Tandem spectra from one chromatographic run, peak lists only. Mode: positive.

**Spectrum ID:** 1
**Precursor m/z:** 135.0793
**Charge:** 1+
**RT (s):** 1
(83.0246, 315)
(84.0325, 1221)
(93.0453, 9999)
(94.0531, 8295)
(135.0792, 6362)

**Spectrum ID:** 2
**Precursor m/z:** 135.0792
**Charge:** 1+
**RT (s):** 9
(83.0246, 380)
(84.0325, 1390)
(93.0453, 9999)
(94.0531, 8124)
(135.0792, 6269)

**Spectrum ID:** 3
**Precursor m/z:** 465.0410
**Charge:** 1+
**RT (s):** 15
(118.1046, 469)
(122.9249, 2114)
(136.9394, 1108)
(381.0794, 9999)
(414.9824, 496)
(419.0343, 1257)

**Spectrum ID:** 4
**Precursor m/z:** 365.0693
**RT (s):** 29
(185.0421, 4028)
(203.0526, 9999)
(365.0679, 1148)

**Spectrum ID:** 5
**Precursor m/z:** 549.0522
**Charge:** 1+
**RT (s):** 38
(198.9695, 950)
(216.9789, 787)
(234.9891, 2196)
(244.9734, 1318)
(268.9730, 2861)
(291.0179, 825)
(294.9888, 1886)
(352.9936, 1178)
(371.0050, 9999)
(503.0481, 2588)

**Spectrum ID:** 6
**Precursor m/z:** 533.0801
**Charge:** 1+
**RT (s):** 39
(98.9755, 3181)
(143.0015, 2030)
(219.0165, 3830)
(229.0013, 7123)
(237.0273, 5034)
(355.0324, 5546)
(373.0433, 9999)
(505.0849, 4360)
(523.0956, 8315)
(533.0803, 4355)

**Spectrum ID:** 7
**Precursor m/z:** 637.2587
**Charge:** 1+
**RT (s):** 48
(144.0805, 552)
(146.0598, 2641)
(159.0914, 359)
(188.0700, 9999)
(205.0967, 4641)

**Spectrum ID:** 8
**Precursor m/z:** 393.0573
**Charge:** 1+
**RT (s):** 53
(79.0718, 677)
(146.0081, 657)
(163.0386, 2483)
(195.9731, 584)
(203.0518, 1592)
(309.1803, 1839)
(332.1870, 698)
(344.8348, 667)
(393.0564, 9999)

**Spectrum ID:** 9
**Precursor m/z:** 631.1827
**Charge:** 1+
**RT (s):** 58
(91.9624, 724)
(101.1330, 585)
(121.0286, 1345)
(122.0316, 997)
(227.9326, 630)
(231.1941, 655)
(479.1329, 2912)
(626.9375, 658)
(631.1787, 9999)

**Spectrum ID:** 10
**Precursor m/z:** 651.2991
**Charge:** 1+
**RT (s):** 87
(87.0512, 420)
(108.0424, 513)
(122.0578, 1203)
(296.7355, 365)
(307.3521, 364)
(329.1467, 4899)
(369.1422, 482)
(444.0903, 439)
(499.2509, 1227)
(651.2999, 9999)

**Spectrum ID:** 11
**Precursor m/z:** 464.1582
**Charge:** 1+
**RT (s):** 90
(103.0545, 1159)
(131.0491, 9999)
(163.0751, 5107)

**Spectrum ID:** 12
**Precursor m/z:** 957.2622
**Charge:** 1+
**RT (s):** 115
(68.0136, 308)
(71.9969, 352)
(181.8434, 292)
(409.2135, 337)
(427.0992, 9408)
(459.1230, 604)
(477.1378, 1038)
(499.1915, 303)
(683.2645, 343)
(957.2607, 9999)

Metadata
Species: Solanum tuberosum
MS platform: Orbitrap
Study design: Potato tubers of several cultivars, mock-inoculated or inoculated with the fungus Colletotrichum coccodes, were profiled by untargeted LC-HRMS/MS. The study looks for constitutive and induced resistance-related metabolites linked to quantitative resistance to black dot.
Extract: methanol with 1% acetic acid
Material: tuber skin (periderm)
MassIVE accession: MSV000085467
